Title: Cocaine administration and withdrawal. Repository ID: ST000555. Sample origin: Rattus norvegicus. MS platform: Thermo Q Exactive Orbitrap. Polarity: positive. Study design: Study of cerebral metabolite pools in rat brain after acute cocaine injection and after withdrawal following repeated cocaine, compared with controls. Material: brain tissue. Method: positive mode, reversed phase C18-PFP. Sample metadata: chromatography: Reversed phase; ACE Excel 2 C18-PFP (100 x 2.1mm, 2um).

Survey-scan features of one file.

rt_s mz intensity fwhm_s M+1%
151 402.5 3.8e4 5 -
151 284.2 2.9e4 4 -
151 610.0 2.8e4 8 -
151 598.8 9.4e4 3 -
151 448.6 5.9e4 3 -
151 609.5 4.5e4 3 -
151 442.3 4.3e4 4 -
151 301.1 3.4e4 2 -
151 450.7 3.4e4 5 -
151 398.3 2.8e4 7 -
151 299.2 2.8e4 1 -
152 447.0 9.3e4 2 -
152 433.4 8.9e4 3 -
152 557.5 8.6e4 2 -
152 300.0 6.5e4 4 -
152 581.3 6.5e4 4 -
152 355.9 6.0e4 2 -
152 552.6 5.9e4 4 47
152 390.1 5.6e4 4 -
152 192.2 5.4e4 2 -
152 356.9 4.9e4 2 -
152 662.5 4.6e4 2 -
152 445.2 4.4e4 3 -
152 83.0 4.3e4 2 -
152 451.8 4.2e4 2 -
152 983.6 4.1e4 4 -
152 672.0 4.0e4 4 -
152 389.0 4.0e4 4 -
152 516.8 3.9e4 4 -
152 366.6 3.4e4 5 -
152 249.2 3.4e4 14 -
152 381.2 3.1e4 4 -
152 708.6 3.0e4 3 -
152 485.5 3.0e4 4 -
152 612.5 2.8e4 6 -
152 364.0 9.6e4 4 -
152 483.2 6.2e4 2 -
152 586.9 6.2e4 1 -
152 584.1 5.0e4 2 -
152 440.0 4.9e4 2 -
152 637.9 4.5e4 1 43
152 648.5 4.1e4 3 -
152 556.3 3.7e4 4 -
152 431.4 3.7e4 4 -
152 630.5 3.7e4 3 -
152 559.1 3.7e4 3 -
152 689.5 3.6e4 3 -
152 580.1 3.6e4 3 -
152 443.4 3.3e4 4 -
152 286.1 3.2e4 3 -
152 649.3 2.9e4 3 -
152 281.1 2.8e4 4 -
152 525.1 2.8e4 5 -
153 167.3 1.0e5 2 -
153 335.1 8.6e4 3 -
153 582.1 7.6e4 3 -
153 578.0 7.0e4 2 51
153 599.8 5.8e4 5 -
153 721.9 4.2e4 3 -
153 374.1 4.1e4 4 -
153 373.6 3.9e4 2 -
153 774.7 3.6e4 4 -
153 676.0 3.5e4 4 -
153 743.6 3.5e4 5 -
153 670.9 3.2e4 2 -
153 687.1 2.9e4 4 -
153 696.4 2.9e4 4 -
153 558.1 2.8e4 4 -
153 590.2 1.0e5 3 -
153 601.9 6.7e4 3 -
153 600.9 6.3e4 3 -
153 768.2 5.7e4 2 55
153 577.0 5.6e4 3 -
153 512.5 4.5e4 2 -
153 803.0 4.0e4 4 65
153 561.0 3.9e4 4 -
153 626.6 3.4e4 7 -
153 756.9 3.2e4 3 -
153 734.2 2.9e4 4 -
153 633.9 2.9e4 3 -
153 384.6 9.9e4 1 -
153 367.1 9.2e4 2 -
153 667.4 6.9e4 2 48
153 596.3 6.6e4 4 -
153 602.9 6.3e4 2 -
153 634.3 6.0e4 3 -
153 386.9 5.7e4 3 -
153 302.0 4.6e4 3 -
153 545.7 4.4e4 4 -
153 734.6 4.1e4 3 -
153 729.2 4.0e4 3 -
153 245.2 3.7e4 6 -
153 498.6 3.6e4 2 -
153 274.0 3.4e4 4 -
153 652.5 3.4e4 3 -
153 501.1 2.9e4 7 -
153 731.7 2.8e4 4 64
154 591.0 9.5e4 4 -
154 606.9 9.0e4 2 -
154 316.0 6.6e4 3 26
